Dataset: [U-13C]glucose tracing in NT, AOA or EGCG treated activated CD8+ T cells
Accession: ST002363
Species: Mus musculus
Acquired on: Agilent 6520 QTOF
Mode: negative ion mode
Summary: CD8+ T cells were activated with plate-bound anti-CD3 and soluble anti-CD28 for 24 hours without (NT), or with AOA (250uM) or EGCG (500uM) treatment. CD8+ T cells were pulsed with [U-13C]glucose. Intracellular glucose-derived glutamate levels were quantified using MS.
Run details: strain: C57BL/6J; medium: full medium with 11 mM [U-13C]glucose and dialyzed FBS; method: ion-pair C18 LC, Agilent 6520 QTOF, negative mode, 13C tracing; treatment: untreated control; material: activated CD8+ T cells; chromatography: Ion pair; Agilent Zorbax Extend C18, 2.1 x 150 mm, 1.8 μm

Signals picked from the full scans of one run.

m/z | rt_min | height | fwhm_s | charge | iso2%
333.005 | 1.68 | 3.6e3 | 4 | - | -
324.999 | 1.68 | 3.5e3 | 5 | - | -
212.997 | 1.68 | 3.5e3 | 2 | - | -
207.002 | 1.68 | 3.4e3 | 2 | - | -
337.008 | 1.68 | 3.3e3 | 9 | 1 | -
335.004 | 1.68 | 3.2e3 | 4 | - | -
437.011 | 1.68 | 3.2e3 | 13 | 1 | 84
383.009 | 1.68 | 3.1e3 | 10 | 1 | -
403.007 | 1.68 | 3.1e3 | 2 | - | -
401.008 | 1.68 | 3.1e3 | 6 | - | -
315.005 | 1.68 | 3.0e3 | 3 | - | -
283.004 | 1.68 | 2.9e3 | 2 | - | -
375.002 | 1.68 | 2.8e3 | 14 | - | -
433.011 | 1.68 | 2.8e3 | 13 | - | -
200.999 | 1.68 | 2.8e3 | 2 | - | -
394.999 | 1.68 | 2.6e3 | 2 | - | -
204.996 | 1.68 | 2.6e3 | 1 | - | -
363.004 | 1.68 | 2.5e3 | 13 | - | -
251.004 | 1.68 | 2.5e3 | 4 | - | -
459.003 | 1.68 | 2.4e3 | 2 | - | -
349.006 | 1.68 | 2.4e3 | 8 | - | -
174.998 | 1.68 | 2.4e3 | 2 | - | -
299.004 | 1.68 | 2.4e3 | 3 | - | -
253.000 | 1.68 | 2.3e3 | 14 | - | -
247.000 | 1.68 | 2.3e3 | 15 | - | -
223.012 | 1.68 | 2.2e3 | 8 | - | -
317.008 | 1.68 | 2.2e3 | 2 | - | -
415.012 | 1.68 | 2.2e3 | 2 | 1 | -
427.000 | 1.68 | 2.1e3 | 1 | - | -
445.004 | 1.68 | 2.1e3 | 1 | - | -
429.005 | 1.68 | 2.0e3 | 2 | - | -
168.993 | 1.68 | 2.0e3 | 3 | - | -
545.012 | 1.68 | 1.9e3 | 3 | - | -
125.023 | 1.68 | 1.9e3 | 1 | - | -
347.004 | 1.68 | 1.9e3 | 10 | - | -
485.010 | 1.68 | 1.8e3 | 8 | - | -
479.013 | 1.68 | 1.7e3 | 7 | - | -
497.016 | 1.68 | 1.7e3 | 3 | - | -
519.013 | 1.68 | 1.7e3 | 4 | - | -
551.013 | 1.68 | 1.6e3 | 3 | - | -
